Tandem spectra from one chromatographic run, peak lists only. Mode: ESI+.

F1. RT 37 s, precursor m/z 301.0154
m/z       intensité
107.061   13
108.069   27
185.082   52
186.090   100
187.093   11
204.033   16
219.044   10
221.058   58
222.062   10
223.055   21

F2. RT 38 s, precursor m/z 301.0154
m/z       intensité
107.062   14
108.068   24
169.064   10
185.082   53
186.090   100
187.094   12
204.032   15
219.044   8
221.059   59
223.055   19

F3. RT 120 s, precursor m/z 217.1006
m/z       intensité
117.071   20
127.067   14
143.075   36
144.080   100
144.117   14
145.086   46
155.063   22
168.917   17
176.934   17
180.140   15

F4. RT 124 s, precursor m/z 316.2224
m/z       intensité
116.067   14
132.100   9
159.112   100
160.090   9
161.070   10
171.149   32
173.131   24
199.140   14
199.185   12
202.967   10

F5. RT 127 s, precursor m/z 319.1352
m/z       intensité
159.112   100
166.981   12
170.057   15
171.113   11
173.127   20
187.111   18
190.125   12
245.985   12
246.050   13
319.137   55

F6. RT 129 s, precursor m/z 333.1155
m/z       intensité
114.021   13
119.081   13
120.080   35
128.110   19
165.996   13
173.130   16
221.144   14
275.109   58
279.134   13
333.117   100

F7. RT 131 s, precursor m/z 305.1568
m/z       intensité
100.994   12
109.102   12
129.101   16
170.078   15
173.871   12
176.077   14
182.037   13
245.060   13
275.951   12
305.153   100

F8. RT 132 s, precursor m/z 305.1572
m/z       intensité
96.046    10
110.073   11
148.043   10
158.136   11
190.978   11
220.878   13
246.131   11
272.991   13
291.099   11
305.158   100

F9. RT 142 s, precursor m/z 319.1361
m/z       intensité
114.044   12
114.091   17
140.874   11
159.114   100
160.115   16
173.129   58
198.097   12
261.127   20
317.160   14
319.133   93

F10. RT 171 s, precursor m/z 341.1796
m/z       intensité
103.041   17
129.104   19
133.087   100
173.090   17
177.112   43
195.121   17
221.139   16
240.099   18
327.200   29
341.175   15

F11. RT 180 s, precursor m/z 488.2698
m/z       intensité
127.038   25
132.103   27
143.118   100
169.060   25
171.112   53
189.121   23
229.123   25
254.149   31
263.104   35
300.154   52

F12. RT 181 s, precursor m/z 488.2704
m/z       intensité
132.102   40
143.119   100
144.124   16
155.117   20
171.112   48
172.114   16
189.126   17
254.151   19
300.157   20
318.161   17

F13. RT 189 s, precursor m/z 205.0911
m/z       intensité
100.992   57
119.002   15
126.044   19
139.052   64
145.017   100
161.065   76
163.028   74
181.039   16
183.079   37
189.043   84

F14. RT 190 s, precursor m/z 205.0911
m/z       intensité
100.993   52
126.046   14
139.052   31
143.000   14
145.018   100
161.064   47
163.028   50
181.040   22
183.077   26
189.043   54

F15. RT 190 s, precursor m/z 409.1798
m/z       intensité
129.102   6
136.074   8
147.036   6
163.025   6
205.092   6
213.080   5
249.056   5
349.193   6
407.187   10
409.183   100

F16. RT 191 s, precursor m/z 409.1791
m/z       intensité
120.080   8
136.075   11
163.030   5
227.102   4
233.068   7
277.092   5
349.183   32
350.182   10
407.187   98
409.185   100

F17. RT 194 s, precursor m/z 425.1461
m/z       intensité
145.018   24
205.017   31
251.079   33
277.096   27
293.067   40
337.095   25
365.150   32
381.119   38
423.156   100
425.146   36

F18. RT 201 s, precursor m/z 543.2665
m/z       intensité
110.072   37
195.088   14
237.132   8
279.133   100
280.134   25
324.129   8
336.202   15
439.158   24
510.194   11
541.281   25

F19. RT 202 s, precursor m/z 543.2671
m/z       intensité
110.072   37
195.088   21
279.133   100
280.138   21
324.131   14
336.202   31
439.156   26
482.203   14
510.193   16
541.283   57

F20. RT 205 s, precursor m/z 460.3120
m/z       intensité
129.105   25
133.086   100
175.055   33
177.111   74
193.064   52
195.061   74
239.149   23
307.140   30
415.249   71
439.212   31

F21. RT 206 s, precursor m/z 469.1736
m/z       intensité
205.015   30
248.034   19
249.042   52
292.060   21
293.067   37
307.081   17
337.095   40
381.119   43
425.147   71
469.174   100

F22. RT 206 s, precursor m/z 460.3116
m/z       intensité
133.086   100
175.054   36
175.094   25
177.111   65
193.065   80
195.060   43
263.104   39
415.253   56
439.209   41
460.310   29

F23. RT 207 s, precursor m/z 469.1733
m/z       intensité
160.992   15
205.015   28
249.042   47
292.061   25
293.068   28
337.093   36
381.121   46
425.146   55
467.171   20
469.172   100

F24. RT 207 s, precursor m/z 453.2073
m/z       intensité
120.080   5
136.076   4
393.208   24
394.213   5
451.214   100
453.209   72

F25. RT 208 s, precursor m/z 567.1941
m/z       intensité
189.042   8
233.070   21
251.081   12
277.095   17
303.109   7
321.121   9
365.145   8
409.173   14
453.200   100
454.203   19

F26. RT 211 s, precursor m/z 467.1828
m/z       intensité
136.076   18
159.087   17
229.157   18
233.069   26
251.079   16
277.096   15
407.186   13
464.182   13
465.190   18
467.184   100

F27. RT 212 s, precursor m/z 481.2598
m/z       intensité
120.080   8
136.075   10
143.119   5
187.103   6
201.139   5
212.099   8
248.028   6
335.135   7
423.160   7
481.262   100

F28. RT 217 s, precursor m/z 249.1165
m/z       intensité
100.991   34
139.052   48
145.018   100
161.064   56
163.028   53
189.042   91
205.091   32
207.053   69
227.104   39
233.070   76

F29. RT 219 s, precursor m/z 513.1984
m/z       intensité
249.040   20
293.068   22
294.072   12
336.086   14
337.092   16
381.121   27
425.148   18
469.172   23
470.174   11
513.196   100

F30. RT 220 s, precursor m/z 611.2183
m/z       intensité
233.070   14
251.079   8
277.095   30
303.111   9
321.121   9
365.147   5
453.197   17
497.226   100
498.229   26
499.229   8

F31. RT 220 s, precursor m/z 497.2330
m/z       intensité
136.076   4
437.235   18
438.236   7
495.240   100
497.236   86

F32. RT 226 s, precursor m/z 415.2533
m/z       intensité
115.053   33
120.079   29
133.065   45
136.076   46
144.082   27
157.135   30
190.086   89
245.092   29
291.097   100
292.098   40

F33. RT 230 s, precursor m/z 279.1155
m/z       intensité
116.963   23
138.033   85
147.038   50
158.974   23
160.046   30
160.988   56
176.983   17
179.000   47
205.015   100
249.041   51

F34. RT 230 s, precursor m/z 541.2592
m/z       intensité
129.104   2
169.127   3
217.118   2
229.151   2
271.133   2
277.094   2
481.260   5
482.268   2
539.266   31
541.262   100

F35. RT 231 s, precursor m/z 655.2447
m/z       intensité
233.069   12
251.077   13
277.095   16
321.123   13
347.141   10
497.225   13
541.251   100
542.257   35
543.258   11
655.250   8

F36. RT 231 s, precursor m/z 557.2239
m/z       intensité
187.105   14
205.013   19
215.138   38
279.134   15
337.095   17
425.144   34
469.173   30
513.198   38
555.231   63
557.222   100

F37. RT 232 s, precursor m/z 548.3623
m/z       intensité
133.086   100
134.087   24
177.113   97
215.138   33
221.134   40
385.081   24
403.094   38
404.092   56
503.300   26
548.364   47

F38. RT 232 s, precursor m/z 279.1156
m/z       intensité
116.963   33
138.033   77
139.051   31
145.017   37
147.037   57
160.990   45
161.066   34
178.999   36
205.015   100
249.039   49

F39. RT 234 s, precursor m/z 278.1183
m/z       intensité
116.962   25
138.032   100
147.037   32
149.022   19
160.046   26
160.990   21
179.000   40
205.016   76
223.023   20
249.041   51

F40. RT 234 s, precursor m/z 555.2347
m/z       intensité
120.079   16
157.094   16
187.145   21
265.148   18
271.129   17
299.132   15
425.133   18
490.228   37
523.270   44
555.235   100

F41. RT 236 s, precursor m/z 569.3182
m/z       intensité
293.142   4
569.320   100

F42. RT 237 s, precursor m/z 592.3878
m/z       intensité
133.085   100
175.055   10
177.112   56
193.064   18
195.061   22
221.137   15
265.161   15
547.332   21
571.289   29
592.384   39

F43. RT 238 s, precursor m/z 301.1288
m/z       intensité
116.963   27
138.033   92
147.037   60
160.045   35
160.989   33
179.000   41
182.059   27
205.015   100
249.041   54
293.067   27

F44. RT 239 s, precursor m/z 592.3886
m/z       intensité
133.086   100
134.091   22
136.075   28
177.112   85
178.118   22
221.130   42
525.292   20
547.330   40
548.334   26
592.388   48

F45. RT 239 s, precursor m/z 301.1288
m/z       intensité
116.964   39
138.033   100
147.038   70
160.045   44
160.989   43
178.999   47
205.014   90
231.029   27
249.041   62
293.065   32

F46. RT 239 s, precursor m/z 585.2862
m/z       intensité
143.117   2
171.107   2
203.101   3
215.141   2
399.145   1
525.285   2
526.300   1
583.292   34
583.436   2
585.287   100

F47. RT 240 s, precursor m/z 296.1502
m/z       intensité
100.992   33
145.016   100
161.063   47
189.043   52
190.049   39
193.039   37
208.057   42
233.069   54
234.072   34
294.152   54

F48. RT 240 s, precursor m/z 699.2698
m/z       intensité
277.095   11
321.123   12
365.139   8
391.158   8
453.191   8
541.250   11
585.275   100
586.284   25
587.276   9
699.272   14

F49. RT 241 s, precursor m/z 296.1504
m/z       intensité
136.077   55
145.017   100
161.061   58
163.027   64
166.096   45
189.045   47
195.095   50
207.057   44
277.095   42
294.143   48

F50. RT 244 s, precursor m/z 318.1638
m/z       intensité
145.016   48
161.064   32
163.028   57
189.042   61
233.069   100
234.071   39
251.078   49
277.098   38
315.658   72
316.159   44

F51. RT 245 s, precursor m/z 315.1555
m/z       intensité
145.017   53
161.065   35
189.043   80
196.085   28
207.053   49
233.069   89
251.079   48
277.095   52
293.142   49
315.156   100

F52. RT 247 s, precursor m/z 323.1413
m/z       intensité
138.032   100
147.037   76
160.045   55
160.989   21
178.998   48
182.058   32
205.014   64
249.040   44
279.074   21
293.065   36

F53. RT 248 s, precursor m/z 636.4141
m/z       intensité
133.086   100
134.091   23
177.111   38
178.113   21
187.106   21
221.134   21
265.160   23
360.096   21
591.353   42
636.418   70

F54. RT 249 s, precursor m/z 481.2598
m/z       intensité
120.083   3
136.076   4
164.072   2
173.127   4
185.127   3
187.140   3
253.118   3
478.232   3
479.244   36
481.259   100

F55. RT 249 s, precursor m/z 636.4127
m/z       intensité
132.099   25
133.086   100
134.088   24
149.060   30
177.112   53
243.124   25
350.196   24
591.338   31
633.318   47
636.408   48

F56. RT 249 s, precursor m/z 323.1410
m/z       intensité
138.031   91
146.040   70
147.038   64
160.043   76
182.055   45
205.017   100
206.012   47
249.040   64
251.079   54
279.074   46

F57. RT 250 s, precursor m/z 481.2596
m/z       intensité
102.041   5
110.073   4
123.079   4
129.101   6
136.079   6
143.119   4
155.081   4
461.292   4
479.245   20
481.260   100

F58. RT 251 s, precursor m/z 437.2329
m/z       intensité
120.080   39
129.098   29
136.072   28
159.092   18
180.103   23
221.126   20
288.146   18
374.240   19
405.160   20
437.234   100

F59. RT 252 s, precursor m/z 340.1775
m/z       intensité
145.017   34
163.027   30
189.042   42
207.054   42
233.069   65
234.074   25
251.079   26
277.095   39
337.672   100
338.171   54

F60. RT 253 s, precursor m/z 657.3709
m/z       intensité
337.168   1
657.372   100

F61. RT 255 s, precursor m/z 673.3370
m/z       intensité
167.093   2
186.124   3
215.141   3
347.158   9
349.147   2
629.307   3
671.255   2
671.345   15
671.444   2
673.338   100

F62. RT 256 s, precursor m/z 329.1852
m/z       intensité
133.085   92
137.077   35
140.112   34
157.106   31
177.110   100
199.091   39
217.097   33
233.055   36
270.110   47
306.141   39

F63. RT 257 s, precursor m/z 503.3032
m/z       intensité
133.085   61
136.071   29
196.098   25
198.127   31
201.126   31
229.120   31
229.154   100
274.077   29
309.141   38
337.162   27

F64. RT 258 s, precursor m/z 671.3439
m/z       intensité
120.085   2
122.071   2
201.121   2
229.122   1
242.149   1
613.337   5
614.347   4
669.337   2
669.378   2
671.344   100

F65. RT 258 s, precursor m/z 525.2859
m/z       intensité
136.076   4
187.109   2
215.139   2
229.149   3
241.135   2
314.072   2
362.188   2
507.170   2
523.270   53
525.286   100

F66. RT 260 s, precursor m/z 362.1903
m/z       intensité
133.086   20
145.016   10
177.111   13
189.042   10
207.055   14
233.067   16
277.096   12
359.681   50
360.183   29
362.189   100

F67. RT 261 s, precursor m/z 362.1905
m/z       intensité
133.085   18
144.079   13
177.113   22
207.052   23
233.068   13
277.091   20
337.669   12
359.685   33
360.183   24
362.190   100

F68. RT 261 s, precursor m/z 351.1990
m/z       intensité
123.081   34
133.087   100
136.073   16
144.078   24
177.111   72
196.096   49
199.089   17
217.100   19
243.111   17
287.148   24

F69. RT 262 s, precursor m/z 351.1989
m/z       intensité
122.072   24
123.081   40
133.086   100
139.099   26
144.078   41
177.111   77
196.096   47
199.090   21
203.074   21
303.144   20

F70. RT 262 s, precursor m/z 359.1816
m/z       intensité
145.018   26
183.075   20
189.043   34
207.053   27
233.068   51
251.078   31
277.094   30
321.117   25
337.165   47
359.182   100

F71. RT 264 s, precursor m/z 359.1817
m/z       intensité
139.050   28
161.065   36
177.110   24
189.041   36
207.055   24
233.069   50
251.080   33
277.098   40
337.170   27
359.181   100

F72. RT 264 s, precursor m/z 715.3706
m/z       intensité
155.073   3
161.082   2
173.079   2
215.137   3
221.130   2
229.155   3
397.171   5
449.545   2
657.365   6
715.370   100

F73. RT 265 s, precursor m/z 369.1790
m/z       intensité
102.067   42
133.086   84
138.030   100
147.036   36
160.045   50
161.057   37
205.015   63
249.044   52
365.151   39
369.184   44

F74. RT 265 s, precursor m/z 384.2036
m/z       intensité
133.086   6
144.077   5
145.019   4
177.111   9
189.043   4
233.068   11
251.078   6
381.695   14
382.198   12
384.203   100

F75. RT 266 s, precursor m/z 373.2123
m/z       intensité
102.069   13
133.086   100
134.088   11
144.076   27
155.098   11
177.112   77
199.095   13
221.136   28
331.171   14
347.163   13

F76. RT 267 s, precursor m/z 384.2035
m/z       intensité
111.043   5
133.086   15
177.111   11
189.042   6
207.052   6
233.067   8
277.096   6
381.697   9
382.193   13
384.203   100

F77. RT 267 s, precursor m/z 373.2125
m/z       intensité
102.069   17
131.070   12
133.086   100
134.089   10
144.076   11
177.112   53
217.103   13
261.128   11
331.171   17
347.167   18

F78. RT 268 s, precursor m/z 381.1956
m/z       intensité
133.086   23
177.111   19
189.043   21
196.084   15
207.052   26
233.069   32
240.111   14
277.096   33
359.183   23
381.196   100

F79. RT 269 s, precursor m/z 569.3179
m/z       intensité
101.071   6
171.147   5
183.114   11
211.112   5
215.136   8
339.165   29
340.168   7
474.347   5
567.299   29
569.314   100

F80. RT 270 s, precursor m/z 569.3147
m/z       intensité
136.077   10
197.132   6
211.106   8
215.137   10
228.132   7
229.155   8
231.169   6
339.165   18
567.296   11
569.313   100

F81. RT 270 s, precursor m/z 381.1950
m/z       intensité
89.061    17
102.068   26
133.085   25
177.111   30
207.050   17
233.069   32
240.114   30
251.081   21
277.096   33
381.195   100

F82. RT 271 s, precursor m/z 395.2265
m/z       intensité
118.064   17
133.087   36
144.079   20
146.095   7
164.071   17
177.111   33
190.087   70
272.127   18
351.169   100
352.172   14

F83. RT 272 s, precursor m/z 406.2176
m/z       intensité
133.087   5
144.079   3
177.112   6
207.055   3
233.068   4
277.095   3
403.213   3
403.711   7
404.214   4
406.217   100

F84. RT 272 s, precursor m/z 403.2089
m/z       intensité
133.087   28
163.027   20
177.111   23
189.042   19
196.084   15
233.068   24
251.080   21
277.095   18
381.195   16
403.207   100

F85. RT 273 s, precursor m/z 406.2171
m/z       intensité
133.086   8
136.075   5
144.078   6
177.111   5
196.079   5
233.070   8
277.094   6
403.707   7
404.213   5
406.215   100

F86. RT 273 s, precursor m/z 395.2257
m/z       intensité
118.065   20
133.087   23
144.079   18
146.097   11
164.070   19
177.113   22
190.085   100
272.128   22
351.169   100
352.172   25

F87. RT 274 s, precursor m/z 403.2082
m/z       intensité
133.085   20
174.070   20
177.113   31
189.043   24
207.052   20
233.067   43
240.110   17
277.098   47
381.194   19
403.208   100

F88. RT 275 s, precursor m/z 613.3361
m/z       intensité
129.102   8
136.075   10
147.046   9
169.102   8
203.104   10
220.104   12
229.153   11
283.115   9
611.321   83
613.339   100

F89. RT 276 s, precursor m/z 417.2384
m/z       intensité
124.079   23
133.085   100
134.089   23
144.077   37
159.091   13
166.088   14
177.113   70
180.101   12
221.138   20
331.169   14

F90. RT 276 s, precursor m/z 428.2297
m/z       intensité
133.087   7
144.077   5
177.113   8
185.128   2
233.069   4
251.075   3
425.219   4
425.721   6
426.224   4
428.230   100

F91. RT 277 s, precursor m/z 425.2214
m/z       intensité
133.086   29
144.077   16
177.112   32
189.041   13
233.069   24
240.109   12
251.079   12
277.096   23
403.206   17
425.220   100

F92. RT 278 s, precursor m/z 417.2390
m/z       intensité
133.087   100
144.076   63
159.091   47
166.085   16
170.060   17
177.111   81
221.137   35
255.154   22
287.141   17
375.200   21

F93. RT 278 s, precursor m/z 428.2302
m/z       intensité
133.087   6
144.077   4
177.111   6
180.103   5
196.084   3
233.067   4
277.091   3
425.224   5
425.722   3
428.230   100

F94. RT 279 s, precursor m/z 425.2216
m/z       intensité
120.083   15
133.085   27
144.077   25
180.102   16
189.044   18
233.067   29
271.140   16
277.093   16
321.124   19
425.222   100

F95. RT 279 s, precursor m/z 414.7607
m/z       intensité
133.086   100
143.118   35
144.078   28
159.092   37
177.111   85
199.101   36
207.054   32
211.135   25
221.132   34
261.138   26

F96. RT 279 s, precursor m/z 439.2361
m/z       intensité
122.072   100
123.079   34
139.099   30
150.054   23
167.090   19
273.152   22
317.148   21
343.162   21
344.172   28
439.238   60

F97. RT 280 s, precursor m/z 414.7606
m/z       intensité
110.076   23
133.085   100
177.110   89
187.083   33
219.150   23
221.144   24
287.146   25
331.175   25
341.127   28
395.147   31

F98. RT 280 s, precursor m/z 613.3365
m/z       intensité
110.074   11
136.081   10
173.095   13
229.151   10
253.112   10
343.101   12
611.260   10
611.316   16
611.835   23
613.340   100

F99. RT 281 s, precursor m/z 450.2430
m/z       intensité
120.083   4
133.087   7
144.076   5
177.112   4
188.070   3
218.097   3
447.238   5
447.736   9
448.233   5
450.243   100

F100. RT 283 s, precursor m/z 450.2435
m/z       intensité
120.080   7
133.086   10
144.081   5
159.088   6
177.113   6
233.069   5
447.228   6
447.736   11
448.234   5
450.243   100

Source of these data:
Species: Homo sapiens
Acquired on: maXis
Study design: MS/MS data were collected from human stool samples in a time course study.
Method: maXis instrument, MS/MS
Material: stool
Title: Human Stool Study from Human Stool
MassIVE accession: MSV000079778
